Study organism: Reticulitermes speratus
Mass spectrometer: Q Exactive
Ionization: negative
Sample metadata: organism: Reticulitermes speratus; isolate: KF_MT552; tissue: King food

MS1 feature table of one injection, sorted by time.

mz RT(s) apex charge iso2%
261.8512 1124 9.7e3 - -
507.7990 1126 4.2e4 - -
285.2437 1126 3.2e4 - -
416.8474 1126 3.1e4 - -
327.8776 1126 2.7e4 - -
525.8088 1126 2.6e4 - -
359.8713 1126 1.0e4 - -
405.8644 1126 8.8e3 - -
342.0079 1128 1.8e4 - -
342.8252 1128 1.7e4 - -
377.8445 1128 1.6e4 - -
466.8349 1128 1.3e4 - -
437.8151 1128 1.2e4 - -
431.1929 1128 1.1e4 - -
479.8036 1128 1.1e4 - -
290.9340 1128 1.1e4 - -
358.8106 1128 1.0e4 - -
314.8512 1128 9.3e3 - -
453.8590 1128 9.3e3 - -
343.8939 1130 1.6e4 - -
308.9061 1130 1.5e4 - -
342.8549 1130 1.4e4 - -
243.0872 1130 1.2e4 - -
351.9051 1130 1.2e4 - -
387.8345 1130 1.1e4 - -
391.0324 1130 1.1e4 - -
461.2401 1130 9.9e3 - -
228.9598 1132 3.7e4 - -
291.8838 1132 2.7e4 - -
298.1565 1132 1.3e4 - -
277.9039 1132 1.2e4 - -
433.8717 1134 1.9e4 - -
376.8916 1134 1.8e4 - -
363.9565 1134 1.2e4 - -
384.0549 1134 1.1e4 - -
378.9817 1134 1.1e4 - -
298.9139 1134 1.1e4 - -
377.9388 1134 1.0e4 - -
233.9465 1135 2.6e4 - -
325.8624 1135 1.4e4 - -
309.9213 1135 1.0e4 - -
278.9026 1137 1.8e4 - -
369.8442 1139 1.7e4 - -
243.1601 1139 1.0e4 - -
313.8717 1139 9.8e3 - -
245.9833 1139 9.4e3 - -
337.9529 1141 1.1e4 - -
324.8464 1141 9.9e3 - -
237.9241 1141 9.3e3 - -
361.8903 1142 3.5e4 - -
382.8748 1142 1.7e4 - -
283.9129 1142 1.5e4 - -
372.9017 1142 1.4e4 - -
395.3535 1142 1.1e4 - -
379.8661 1142 9.8e3 - -
457.3180 1144 1.9e4 - -
283.9294 1144 1.2e4 - -
389.1461 1144 9.8e3 - -
257.9194 1144 9.3e3 - -
236.9294 1146 5.7e4 - -
381.2475 1148 4.0e4 - -
262.9117 1150 2.2e4 - -
427.1630 1150 1.9e4 - -
353.8961 1150 1.6e4 - -
280.9831 1152 3.4e4 - -
241.8824 1152 3.1e4 - -
292.9585 1152 2.9e4 - -
376.8922 1152 2.4e4 - -
340.8591 1152 2.3e4 - -
266.9521 1152 2.3e4 - -
240.9024 1152 2.2e4 - -
289.1298 1152 2.2e4 - -
305.8608 1152 2.0e4 - -
329.1245 1152 1.9e4 - -
235.1608 1152 1.7e4 - -
500.2088 1154 2.8e4 - -
260.9833 1154 2.0e4 - -
285.0981 1154 1.1e4 - -
313.1296 1154 1.1e4 - -
309.9214 1156 1.2e4 - -
377.9384 1156 1.1e4 - -
347.1351 1156 1.1e4 - -
303.9137 1158 4.8e4 - -
295.9055 1158 3.9e4 - -
299.9607 1158 2.8e4 - -
321.9046 1158 2.4e4 - -
359.9743 1158 2.2e4 - -
291.8653 1158 1.6e4 - -
299.1136 1158 1.3e4 - -
317.1609 1158 1.3e4 - -
449.8464 1158 1.1e4 - -
327.1451 1158 1.1e4 - -
271.0073 1160 2.4e4 - -
369.3013 1160 1.9e4 - -
451.3801 1160 1.6e4 - -
346.0560 1160 1.1e4 - -
258.9520 1166 1.9e4 - -
292.8965 1166 1.2e4 - -
326.8468 1166 1.1e4 - -
288.9894 1166 1.1e4 - -
391.0320 1166 1.0e4 - -
221.8420 1166 8.9e3 - -
294.9468 1168 2.3e4 - -
317.9173 1168 2.2e4 - -
275.8798 1169 2.9e4 - -
225.9597 1169 2.2e4 - -
363.8918 1169 1.7e4 - -
230.9557 1169 1.5e4 - -
466.8347 1169 1.3e4 - -
463.2198 1169 1.3e4 - -
277.9040 1169 1.3e4 - -
327.1810 1169 1.2e4 - -
361.0108 1169 1.1e4 - -
324.9428 1169 9.6e3 - -
255.9344 1169 9.3e3 - -
333.8952 1171 2.1e4 - -
254.9759 1171 1.4e4 - -
421.8419 1171 1.4e4 - -
437.8149 1171 1.3e4 - -
288.9282 1171 1.1e4 - -
411.0078 1171 1.0e4 - -
298.2469 1171 1.0e4 - -
233.9356 1171 1.0e4 - -
375.8439 1173 1.2e4 - -
315.1816 1173 1.2e4 - -
391.1977 1173 1.2e4 - -
299.2594 1175 4.2e4 - -
229.8739 1175 3.0e4 - -
357.9244 1175 1.4e4 - -
259.1188 1175 1.2e4 - -
344.8654 1175 1.1e4 - -
308.9359 1177 3.1e4 - -
281.0031 1177 9.2e3 - -
407.1921 1177 9.0e3 - -
407.8624 1179 1.5e4 - -
310.9313 1179 1.3e4 - -
453.8587 1179 1.1e4 - -
312.9131 1179 1.0e4 - -
348.8696 1179 9.7e3 - -
258.9164 1181 2.3e4 - -
436.8162 1181 1.9e4 - -
317.9659 1181 1.7e4 - -
382.8751 1181 1.5e4 - -
323.9098 1181 9.5e3 - -
242.1759 1183 2.6e4 - -
326.9087 1183 1.6e4 - -
328.9843 1183 1.1e4 - -
411.3487 1183 1.1e4 - -
439.8149 1183 1.1e4 - -
309.8700 1183 1.1e4 - -
415.1983 1183 9.0e3 - -
335.8914 1185 4.0e4 - -
280.9409 1185 2.5e4 - -
286.9088 1185 1.1e4 - -
359.8712 1185 1.0e4 - -
405.8648 1187 1.3e4 - -
372.9015 1187 1.2e4 - -
358.8105 1187 1.2e4 - -
445.2087 1187 1.0e4 - -
309.9213 1187 1.0e4 - -
298.9139 1187 8.9e3 - -
327.9559 1189 2.8e4 - -
336.9311 1189 2.5e4 - -
315.1090 1189 1.2e4 - -
389.1823 1189 1.1e4 - -
337.9527 1189 1.0e4 - -
292.8966 1189 1.0e4 - -
521.2153 1191 1.8e4 - -
279.8568 1191 1.4e4 - -
447.2246 1191 1.2e4 - -
313.9684 1191 1.2e4 - -
303.1088 1191 1.1e4 - -
349.8677 1191 9.9e3 - -
500.7856 1193 5.6e4 - -
281.9501 1193 2.9e4 - -
502.7808 1193 2.7e4 - -
285.1344 1193 1.1e4 - -
287.1503 1195 9.6e3 - -
374.9899 1195 9.1e3 - -
306.9377 1197 4.2e4 - -
401.2913 1197 3.5e4 - -
568.1964 1197 2.1e4 - -
376.8919 1197 1.5e4 - -
425.3646 1197 1.5e4 - -
254.9394 1197 1.3e4 - -
630.1673 1197 1.3e4 - -
359.1358 1197 9.0e3 - -
243.1236 1197 9.0e3 - -
471.2550 1199 2.5e4 - -
648.1403 1199 1.4e4 - -
351.9050 1199 1.3e4 - -
337.8627 1199 1.1e4 - -
259.0224 1199 1.0e4 - -
490.1806 1199 1.0e4 - -
363.8764 1201 5.6e4 - -
274.8590 1201 4.7e4 - -
261.8510 1201 4.6e4 - -
505.8036 1201 4.3e4 - -
338.8746 1201 4.2e4 - -
479.8037 1201 4.2e4 - -
266.9685 1201 4.1e4 - -
237.9301 1201 3.6e4 - -
229.9369 1201 3.3e4 - -
246.8638 1201 2.9e4 - -
227.8941 1201 2.5e4 - -
264.0301 1201 2.3e4 - -
257.9136 1201 2.3e4 - -
388.8755 1201 1.8e4 - -
278.8531 1201 1.7e4 - -
379.8660 1201 1.6e4 - -
360.8816 1201 1.6e4 - -
440.9252 1201 1.5e4 - -
351.8682 1201 1.3e4 - -
237.9240 1201 1.2e4 - -
433.2084 1201 1.2e4 - -
237.9073 1201 1.1e4 - -
274.9371 1201 1.1e4 - -
235.9985 1201 1.0e4 - -
449.8468 1201 9.6e3 - -
276.9072 1203 1.5e4 - -
249.9711 1205 1.2e4 - -
302.8992 1207 1.0e4 - -
257.9543 1209 1.8e4 - -
231.8710 1209 1.3e4 - -
347.1351 1209 1.2e4 - -
459.2246 1209 1.1e4 - -
377.9388 1209 1.1e4 - -
385.1508 1209 9.7e3 - -
283.1186 1209 9.0e3 - -
319.9060 1211 1.6e4 - -
343.1402 1213 1.3e4 - -
478.8182 1213 1.3e4 - -
248.9001 1213 9.3e3 - -
279.2331 1215 2.5e4 - -
391.1982 1215 1.3e4 - -
333.1560 1215 1.1e4 - -
363.9050 1215 1.1e4 - -
259.0823 1215 1.1e4 - -
427.1639 1216 2.3e4 - -
342.0521 1216 1.7e4 - -
470.1618 1216 1.7e4 - -
407.8628 1216 1.3e4 - -
299.1137 1218 1.5e4 - -
361.9714 1218 1.2e4 - -
292.8967 1218 1.1e4 - -
237.9241 1218 1.1e4 - -
361.1510 1220 1.3e4 - -
475.9878 1220 1.2e4 - -
378.9816 1220 1.1e4 - -
399.1666 1220 1.0e4 - -
242.9757 1220 1.0e4 - -
343.8940 1222 1.7e4 - -
391.0324 1222 1.3e4 - -
387.1669 1222 1.3e4 - -
328.9042 1222 1.1e4 - -
411.3490 1222 1.0e4 - -
327.1086 1222 9.6e3 - -
379.9366 1224 3.2e4 - -
226.9657 1224 2.7e4 - -
355.3225 1224 2.5e4 - -
371.9015 1224 2.1e4 - -
342.1180 1224 2.0e4 - -
371.0057 1224 2.0e4 - -
344.9794 1224 1.7e4 - -
387.8759 1224 1.7e4 - -
431.1927 1224 1.7e4 - -
373.1873 1224 1.6e4 - -
325.8624 1224 1.6e4 - -
453.8587 1224 1.3e4 - -
341.2337 1224 1.3e4 - -
290.9341 1224 1.3e4 - -
382.8750 1224 1.2e4 - -
224.9648 1224 1.1e4 - -
417.2130 1224 1.1e4 - -
435.1879 1224 1.1e4 - -
324.9425 1224 1.1e4 - -
249.1495 1224 1.0e4 - -
480.9913 1226 1.6e4 - -
326.8467 1226 1.3e4 - -
373.1510 1226 1.3e4 - -
375.8441 1226 1.0e4 - -
366.8874 1227 1.5e4 - -
346.0561 1227 1.2e4 - -
498.7872 1229 1.6e4 - -
262.8584 1229 1.3e4 - -
331.1767 1229 1.1e4 - -
485.3492 1229 1.0e4 - -
405.8645 1229 1.0e4 - -
338.8748 1229 1.0e4 - -
288.9894 1229 9.0e3 - -
289.8857 1231 1.9e4 - -
417.1774 1231 1.4e4 - -
342.8553 1231 1.2e4 - -
337.9168 1231 1.2e4 - -
223.0280 1231 1.1e4 - -
407.1918 1231 9.8e3 - -
384.0550 1233 1.7e4 - -
486.0741 1233 1.3e4 - -
439.8151 1233 1.2e4 - -
283.9295 1233 1.2e4 - -
303.1089 1233 9.2e3 - -
285.1344 1233 9.0e3 - -
334.8807 1233 8.9e3 - -
389.1822 1235 1.5e4 - -
337.9527 1235 1.1e4 - -
253.9551 1235 9.5e3 - -
415.1632 1237 1.2e4 - -
341.1610 1237 1.0e4 - -
312.9131 1237 8.8e3 - -
551.3813 1239 1.4e4 - -
240.9025 1239 1.0e4 - -
392.8702 1239 1.0e4 - -
488.2088 1240 5.2e4 - -
556.1970 1240 2.7e4 - -
459.2553 1240 2.4e4 - -
389.2916 1240 1.8e4 - -
315.1356 1240 1.1e4 - -
289.9727 1240 8.9e3 - -
242.9758 1242 1.1e4 - -
281.0031 1242 1.1e4 - -
317.8804 1244 1.5e4 - -
361.0108 1244 1.3e4 - -
310.9314 1244 1.3e4 - -
387.2031 1244 1.0e4 - -
371.0059 1244 1.0e4 - -
320.9532 1244 9.9e3 - -
272.9590 1247 1.8e4 - -
305.9267 1247 1.5e4 - -
298.1566 1247 1.2e4 - -
381.3380 1247 9.7e3 - -
478.8185 1248 1.4e4 - -
333.1560 1248 1.2e4 - -
337.8630 1248 1.2e4 - -
459.2242 1248 9.6e3 - -
256.8932 1251 2.0e4 - -
303.1091 1251 9.8e3 - -
306.9286 1251 9.4e3 - -
298.2471 1251 9.3e3 - -
242.1760 1252 4.6e4 - -
353.8839 1252 1.4e4 - -
493.8200 1252 1.3e4 - -
339.8771 1252 1.1e4 - -
359.1353 1252 1.0e4 - -
313.1297 1252 1.0e4 - -
229.0714 1252 9.3e3 - -
442.1667 1254 1.4e4 - -
255.9345 1254 9.1e3 - -
283.9133 1256 8.9e3 - -
313.0545 1258 3.0e4 - -
419.9858 1258 2.8e4 - -
509.4221 1258 2.0e4 - -
424.8190 1258 1.8e4 - -
227.8941 1258 1.7e4 - -
401.1826 1258 1.4e4 - -
349.9065 1258 1.3e4 - -
351.9051 1258 1.3e4 - -
258.9590 1258 1.2e4 - -
375.8444 1258 1.2e4 - -
417.2129 1258 1.1e4 - -
337.9170 1258 1.1e4 - -
337.8888 1258 9.9e3 - -
500.7858 1260 4.7e4 - -
509.7984 1260 1.4e4 - -
246.8640 1260 1.1e4 - -
298.9141 1260 9.4e3 - -
354.0618 1262 1.6e4 - -
363.8921 1262 1.3e4 - -
313.9685 1262 1.3e4 - -
387.8344 1262 1.2e4 - -
337.9528 1262 1.1e4 - -
343.1402 1262 1.1e4 - -
475.9879 1262 1.0e4 - -
288.9282 1262 9.9e3 - -
437.8152 1262 9.8e3 - -
496.1584 1264 2.7e4 - -
409.9569 1264 1.5e4 - -
377.9387 1264 1.3e4 - -
249.9712 1264 1.3e4 - -
259.0223 1264 1.3e4 - -
348.8700 1264 1.2e4 - -
425.9905 1264 1.1e4 - -
466.8352 1264 1.1e4 - -
431.1932 1264 1.0e4 - -
225.0074 1264 9.5e3 - -
382.0005 1266 1.3e4 - -
337.8626 1266 1.2e4 - -
302.8989 1267 1.2e4 - -
445.2092 1267 1.1e4 - -
434.8597 1269 1.6e4 - -
327.2545 1269 9.7e3 - -
371.1717 1269 9.5e3 - -
317.9268 1269 9.1e3 - -
285.1346 1271 9.1e3 - -
357.1560 1273 1.5e4 - -
344.8657 1273 1.4e4 - -
241.1080 1273 1.0e4 - -
505.2670 1273 9.0e3 - -
383.3174 1275 1.4e4 - -
314.8515 1275 1.1e4 - -
385.1507 1275 1.1e4 - -
